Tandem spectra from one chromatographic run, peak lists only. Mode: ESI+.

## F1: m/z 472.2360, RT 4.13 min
(182.097 119) (183.103 999) (184.106 177)

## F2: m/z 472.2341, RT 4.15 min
(95.086 33) (101.066 41) (110.069 37) (121.100 38) (134.099 37) (161.136 35) (164.069 37) (168.099 40) (169.098 57) (175.114 44) (182.088 52) (183.103 999) (184.103 97) (231.166 34) (258.055 35) (267.157 39) (281.102 48) (292.107 35) (292.187 35) (299.111 61) (305.697 36) (335.081 37) (336.170 49) (359.192 35) (362.058 36) (370.145 35) (385.140 40) (470.296 49)

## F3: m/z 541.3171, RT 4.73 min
(79.053 43) (91.054 41) (101.061 35) (131.977 44) (132.104 63) (145.093 41) (161.130 57) (193.082 56) (195.119 58) (201.167 37) (209.082 40) (309.178 48) (373.268 42) (411.217 49) (429.228 44) (439.299 84) (440.295 39) (447.257 41) (457.297 96) (469.233 38) (480.312 36) (484.282 49) (487.315 37) (500.354 39) (505.328 40) (523.300 40) (523.337 50) (541.312 999)

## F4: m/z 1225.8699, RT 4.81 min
(111.057 62) (120.079 83) (121.084 79) (129.101 89) (169.140 61) (204.083 84) (273.175 61) (331.164 68) (348.164 60) (355.265 730) (356.274 161) (357.268 74) (360.095 59) (373.272 999) (374.276 250) (379.290 87) (391.285 195) (427.247 74) (431.278 309) (432.280 95) (527.345 105) (681.390 60) (783.747 59) (817.614 81) (840.466 85) (864.446 63) (1154.459 66) (1163.416 63)

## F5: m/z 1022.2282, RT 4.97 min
(120.077 60) (129.103 176) (136.076 185) (147.114 72) (155.080 88) (159.090 99) (184.072 72) (186.087 100) (201.123 102) (216.087 65) (216.136 65) (283.150 64) (289.091 63) (337.251 139) (338.254 88) (355.262 492) (356.270 192) (357.182 90) (358.180 83) (373.275 999) (374.276 239) (391.283 659) (392.283 95) (427.264 69) (431.265 76) (500.232 64) (682.321 61) (846.409 60)

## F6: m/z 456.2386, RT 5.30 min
(135.113 32) (145.104 53) (149.132 62) (159.117 32) (161.133 31) (168.096 35) (171.119 31) (173.130 46) (177.127 31) (182.096 214) (183.102 999) (184.103 216) (188.148 44) (200.154 34) (205.084 31) (227.180 32) (343.090 42) (365.323 30)

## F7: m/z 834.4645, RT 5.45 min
(86.097 89) (104.054 78) (129.102 132) (136.073 139) (159.091 101) (173.053 44) (181.047 48) (183.150 61) (185.095 43) (187.148 44) (197.126 62) (202.082 47) (211.140 52) (212.105 54) (270.102 54) (270.178 43) (282.145 44) (329.167 53) (341.187 69) (356.166 51) (361.039 56) (447.322 48) (455.200 49) (485.279 48) (594.295 48) (753.406 54) (784.402 57) (834.466 999)

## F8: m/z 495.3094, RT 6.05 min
(91.057 20) (111.073 20) (119.052 24) (119.087 30) (133.978 23) (159.117 23) (184.074 636) (185.077 40) (186.078 21) (203.158 20) (231.170 22) (240.886 21) (285.165 24) (324.157 27) (417.185 26) (495.308 999)

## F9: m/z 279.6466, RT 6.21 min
(86.095 254) (98.986 142) (104.107 377) (104.126 136) (124.997 563) (128.985 133) (136.928 193) (154.940 297) (162.949 224) (165.010 231) (166.062 108) (167.022 155) (172.950 201) (180.958 310) (181.027 109) (183.014 96) (184.073 999) (185.076 106) (190.962 528) (192.850 95) (198.972 221) (208.973 110) (210.968 208) (216.980 682) (240.102 450) (241.103 108) (257.114 98) (258.041 143)

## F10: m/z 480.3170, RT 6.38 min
(93.072 72) (95.083 56) (99.081 69) (107.095 56) (109.103 73) (117.937 54) (119.086 61) (121.100 58) (133.062 58) (149.092 62) (184.082 86) (186.134 63) (228.186 81) (236.111 58) (260.173 82) (274.870 55) (286.926 55) (325.260 60) (337.269 88) (338.284 59) (339.965 63) (358.242 91) (363.199 60) (406.786 55) (421.361 60) (431.439 62) (456.305 57) (480.318 999)

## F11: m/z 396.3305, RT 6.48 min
(89.060 65) (119.086 109) (124.076 73) (133.086 180) (145.099 60) (162.043 75) (167.015 68) (173.075 67) (177.117 77) (185.007 58) (185.128 71) (198.972 83) (200.921 67) (229.036 58) (247.928 77) (261.032 56) (271.238 60) (275.162 78) (278.966 86) (284.801 67) (286.858 67) (287.842 63) (296.294 999) (335.186 65) (336.913 69) (337.950 58) (358.903 58) (383.166 73)

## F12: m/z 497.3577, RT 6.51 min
(104.107 132) (125.000 46) (184.073 999) (185.076 61) (313.273 47) (478.329 36)

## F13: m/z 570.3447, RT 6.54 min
(122.062 61) (140.073 37) (158.081 138) (184.074 999) (185.075 58) (220.039 152) (266.285 53) (276.062 55) (509.267 98) (510.260 34) (516.305 65) (531.305 44)

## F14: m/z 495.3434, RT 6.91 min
(98.987 36) (109.100 34) (121.099 65) (145.097 39) (149.131 63) (155.009 67) (159.116 63) (163.151 32) (176.989 33) (181.121 28) (184.073 32) (187.149 48) (205.157 31) (207.176 37) (213.169 29) (219.177 49) (231.178 41) (241.196 36) (255.205 33) (261.186 38) (285.123 31) (340.292 47) (420.332 32) (437.343 48) (438.337 35) (455.345 43) (456.345 29) (495.345 999)

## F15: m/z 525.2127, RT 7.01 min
(170.914 174) (182.937 285) (184.071 136) (188.930 145) (210.931 400) (212.928 202) (226.938 266) (228.941 999) (230.939 180) (232.933 174) (238.961 195) (244.952 273) (246.950 760) (246.983 138) (250.951 131) (256.973 140) (264.960 437) (266.950 134) (268.973 145) (283.961 178) (297.975 143) (341.309 149) (343.013 395) (434.182 290) (449.178 258) (451.211 272) (507.233 242) (525.219 221)

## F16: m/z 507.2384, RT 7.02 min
(136.929 83) (154.937 91) (167.022 47) (172.952 118) (190.962 274) (192.958 96) (208.974 115) (210.967 105) (228.981 50) (230.991 96) (246.990 204) (313.074 108) (328.887 40) (339.289 134) (371.251 78) (395.186 49) (415.188 245) (416.199 48) (433.204 209) (434.208 42) (451.213 999) (452.213 151) (453.217 79) (462.269 40) (469.227 302) (470.238 38) (488.230 39) (507.239 256)

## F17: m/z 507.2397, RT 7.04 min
(104.106 37) (134.998 31) (172.953 119) (184.076 41) (190.963 318) (192.959 47) (208.975 69) (210.967 102) (216.982 49) (219.975 33) (228.975 92) (230.993 51) (246.984 93) (261.974 30) (315.231 34) (339.291 36) (371.253 31) (415.192 161) (433.203 238) (434.206 84) (451.213 999) (452.215 195) (469.220 133) (470.229 87) (507.239 193)

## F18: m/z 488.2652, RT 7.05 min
(98.984 351) (155.010 999) (155.053 50) (158.977 57) (173.019 75) (176.991 625) (188.069 74) (191.991 70) (195.003 596) (197.114 80) (210.967 62) (211.005 111) (220.010 174) (228.979 138) (229.011 58) (229.053 73) (246.989 224) (251.028 842) (270.930 51) (290.931 58) (308.947 188) (326.954 50) (364.968 169) (399.229 243) (417.239 157) (420.992 62) (439.010 75) (473.254 81)

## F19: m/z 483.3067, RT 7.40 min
(93.071 57) (128.062 58) (137.135 62) (137.154 55) (155.009 999) (159.115 62) (161.132 92) (166.087 56) (173.017 94) (175.144 140) (177.163 72) (186.136 67) (187.148 131) (189.165 65) (197.117 75) (201.164 271) (203.178 74) (204.185 57) (205.160 60) (219.175 93) (229.049 75) (239.178 62) (259.207 105) (286.224 61) (400.324 56) (422.350 95) (440.370 77) (480.351 151)

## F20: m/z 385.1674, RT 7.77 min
(140.984 999) (142.979 321) (153.991 252) (154.965 283) (155.000 397) (155.989 247) (157.014 365) (167.000 755) (168.002 241) (168.987 364) (169.015 282) (170.996 486) (172.988 294) (174.990 713) (177.020 308) (178.994 285) (181.018 299) (186.992 490) (189.006 548) (190.010 235) (191.001 611) (205.010 322) (209.010 909) (211.009 325) (211.023 346) (215.025 341) (225.017 337) (254.994 262)

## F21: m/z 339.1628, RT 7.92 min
(131.001 401) (140.983 514) (142.998 473) (146.995 218) (149.010 280) (151.004 307) (153.993 249) (157.015 399) (161.010 353) (163.006 222) (167.002 276) (167.037 300) (169.017 461) (170.996 418) (172.990 325) (174.990 956) (176.985 323) (182.996 199) (185.011 735) (187.002 231) (189.006 999) (191.002 382) (199.025 327) (201.014 253) (203.022 283) (205.016 229) (225.043 244) (337.205 539)

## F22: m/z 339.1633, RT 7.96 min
(116.984 263) (131.002 468) (139.007 272) (140.993 362) (142.998 287) (149.006 202) (153.995 204) (155.002 375) (157.013 357) (161.010 206) (165.020 315) (166.998 438) (167.034 196) (168.008 202) (169.017 323) (170.994 999) (174.989 295) (176.983 224) (177.021 206) (183.031 197) (185.013 301) (187.007 384) (189.005 723) (191.040 277) (197.047 243) (201.007 227) (203.020 245) (337.201 305)

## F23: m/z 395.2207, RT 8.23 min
(116.969 236) (116.984 183) (130.999 146) (142.998 160) (148.963 225) (149.010 153) (153.020 230) (156.978 154) (157.015 146) (158.995 282) (167.039 155) (170.994 442) (171.032 146) (173.011 526) (174.989 999) (176.985 329) (177.005 333) (185.008 333) (187.009 143) (189.004 635) (191.002 275) (199.026 427) (203.021 313) (209.084 180) (213.042 152) (329.186 153) (349.191 167) (367.200 213)

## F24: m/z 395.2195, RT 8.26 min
(116.983 176) (131.000 124) (132.997 125) (143.000 142) (145.017 213) (148.961 337) (150.955 142) (158.994 179) (163.009 142) (167.036 132) (170.996 408) (172.990 133) (173.011 310) (174.990 999) (176.985 173) (177.005 193) (179.003 143) (181.053 144) (185.012 321) (189.006 685) (191.000 275) (191.023 232) (195.067 150) (199.027 188) (203.024 228) (209.083 205) (213.040 145) (367.199 150)

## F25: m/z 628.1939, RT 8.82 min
(167.055 105) (223.064 562) (224.061 84) (225.043 367) (226.043 55) (266.995 135) (268.002 67) (281.050 186) (285.009 398) (286.009 113) (287.010 59) (297.083 96) (299.060 791) (300.061 164) (303.023 125) (304.020 98) (341.017 104) (355.070 999) (356.068 260) (357.067 199) (358.073 63) (359.032 218) (360.026 138) (361.030 69) (371.099 161) (373.082 86) (429.086 97) (430.084 118)

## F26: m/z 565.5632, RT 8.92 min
(109.101 84) (137.100 56) (198.959 50) (224.069 70) (226.942 51) (233.988 85) (234.984 53) (264.269 56) (281.298 268) (282.278 991) (283.251 56) (283.282 167) (301.311 55) (309.328 225) (310.310 999) (311.318 65) (313.924 54) (325.120 51) (327.334 326) (328.371 50) (351.191 66) (366.747 51) (378.801 63) (401.806 63) (407.393 51) (417.911 51) (452.239 55) (563.523 67)

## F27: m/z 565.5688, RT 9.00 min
(79.055 87) (109.076 64) (150.072 59) (179.098 56) (185.013 55) (231.971 63) (235.093 70) (271.077 81) (281.295 248) (282.280 999) (283.287 199) (292.127 54) (299.311 163) (309.333 100) (310.247 63) (310.311 746) (311.309 237) (312.331 78) (327.339 274) (355.971 60) (395.073 72) (436.261 55) (437.769 61) (446.740 57) (563.373 98) (565.569 119)

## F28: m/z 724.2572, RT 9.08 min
(415.114 31) (627.174 36) (667.204 54) (669.193 39) (683.232 999) (684.233 313) (685.231 355) (686.239 114)

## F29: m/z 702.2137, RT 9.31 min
(167.056 85) (168.062 76) (184.072 140) (223.064 340) (225.045 290) (239.092 75) (243.054 67) (267.005 141) (281.051 106) (285.008 355) (297.080 80) (299.062 671) (300.060 99) (301.061 128) (303.019 86) (341.028 124) (355.070 999) (356.074 189) (357.070 126) (359.025 488) (360.029 134) (361.022 81) (371.099 172) (373.086 213) (429.086 252) (430.091 68) (431.087 81) (445.129 54)

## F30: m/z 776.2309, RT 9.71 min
(167.059 67) (223.064 309) (224.062 88) (225.039 86) (281.051 220) (285.013 166) (286.012 56) (297.088 75) (299.061 444) (300.064 90) (301.055 85) (341.015 61) (343.021 75) (355.069 999) (356.067 132) (357.072 198) (359.029 218) (360.034 143) (361.023 70) (371.104 137) (372.102 77) (373.081 228) (415.040 62) (429.085 87) (430.092 47) (431.102 48) (445.126 71) (446.114 49)

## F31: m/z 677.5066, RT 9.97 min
(125.078 29) (128.031 104) (151.139 34) (174.022 31) (176.064 76) (204.062 32) (229.903 29) (269.104 27) (282.829 54) (283.280 28) (284.812 51) (317.962 28) (351.187 28) (357.862 32) (371.921 28) (373.299 38) (411.314 33) (421.277 28) (435.284 223) (436.282 44) (441.187 31) (483.322 27) (528.477 29) (590.477 76) (591.486 64) (615.474 33) (659.498 115) (677.511 999)

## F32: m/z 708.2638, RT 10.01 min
(415.114 33) (433.123 39) (611.173 58) (651.204 106) (652.206 56) (653.200 77) (667.238 999) (667.730 50) (668.240 419) (668.731 78) (669.233 493) (670.239 140) (671.221 48) (685.245 116) (686.250 33) (708.270 41)

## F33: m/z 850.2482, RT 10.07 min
(167.055 70) (223.065 220) (224.065 96) (225.045 88) (281.052 128) (284.819 45) (285.008 197) (297.079 69) (299.060 363) (300.059 96) (301.063 65) (303.017 70) (341.019 66) (342.017 59) (355.071 999) (356.071 251) (357.067 133) (359.032 322) (360.027 118) (371.102 312) (372.105 81) (373.079 194) (374.082 45) (429.088 256) (430.098 51) (431.086 69) (445.123 80) (503.104 82)

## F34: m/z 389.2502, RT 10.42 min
(149.120 58) (162.059 55) (184.884 70) (190.029 62) (194.043 57) (213.013 76) (222.113 60) (223.046 54) (328.126 66) (387.238 135) (387.288 57) (389.253 999)

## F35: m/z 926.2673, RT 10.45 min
(73.048 82) (167.055 166) (223.066 322) (225.042 185) (281.052 208) (285.013 316) (297.083 145) (299.063 341) (300.060 125) (303.019 87) (341.014 119) (342.018 87) (355.070 999) (356.071 578) (357.070 407) (359.028 534) (360.031 125) (361.032 147) (371.103 257) (372.103 90) (373.095 120) (374.085 150) (415.038 102) (429.088 404) (430.092 250) (431.079 101) (445.122 212) (446.119 84)

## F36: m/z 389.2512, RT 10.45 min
(279.177 51) (332.093 62) (387.235 218) (389.249 999)

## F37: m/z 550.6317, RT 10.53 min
(80.948 36) (147.004 30) (148.038 28) (158.019 32) (162.049 50) (245.045 47) (271.978 31) (298.349 65) (304.262 38) (309.781 41) (324.903 30) (346.055 29) (361.272 32) (378.073 33) (550.628 999)

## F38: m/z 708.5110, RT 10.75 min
(90.976 50) (197.109 45) (278.812 43) (374.183 49) (383.138 97) (389.254 43) (390.271 50) (439.203 306) (440.199 42) (447.287 48) (467.312 92) (495.264 713) (496.269 336) (496.833 56) (551.329 999) (552.333 437) (553.334 85) (607.389 926) (608.339 51) (608.393 401) (609.405 99) (621.422 58) (663.449 769) (664.452 383) (706.145 312) (706.480 317) (706.814 351) (708.508 64)

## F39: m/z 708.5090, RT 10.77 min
(158.962 55) (176.032 56) (207.903 48) (212.028 59) (369.008 93) (409.873 59) (439.208 175) (440.206 47) (448.289 53) (495.266 928) (496.008 48) (496.269 247) (505.325 56) (551.329 999) (552.334 384) (553.339 93) (563.366 65) (574.892 59) (583.880 47) (607.395 955) (608.391 393) (663.461 495) (664.459 241) (666.472 48) (669.441 47) (706.153 206) (706.475 371) (706.823 203)

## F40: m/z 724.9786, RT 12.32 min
(561.000 42) (582.016 90) (602.022 85) (663.943 50) (681.953 89) (683.953 244) (685.949 93) (701.962 999) (702.962 151) (703.961 363) (704.954 48) (711.958 155) (713.954 36) (724.989 40)

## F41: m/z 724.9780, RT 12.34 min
(560.991 37) (562.008 47) (582.020 120) (602.027 86) (622.021 36) (663.945 44) (681.957 134) (683.955 247) (684.960 34) (685.949 65) (701.960 999) (702.966 189) (703.959 440) (711.956 151) (713.956 33) (724.980 63)

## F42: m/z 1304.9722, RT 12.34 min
(683.946 162) (684.952 64) (685.953 51) (701.962 999) (702.962 133) (703.962 379) (704.967 63) (711.955 114) (713.958 62) (1304.967 176)

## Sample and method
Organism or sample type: Mus musculus
Acquired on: impact
Health: healthy
Method: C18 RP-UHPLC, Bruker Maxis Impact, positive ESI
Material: caecum tissue
Extract: methanol-water (1:1)
Data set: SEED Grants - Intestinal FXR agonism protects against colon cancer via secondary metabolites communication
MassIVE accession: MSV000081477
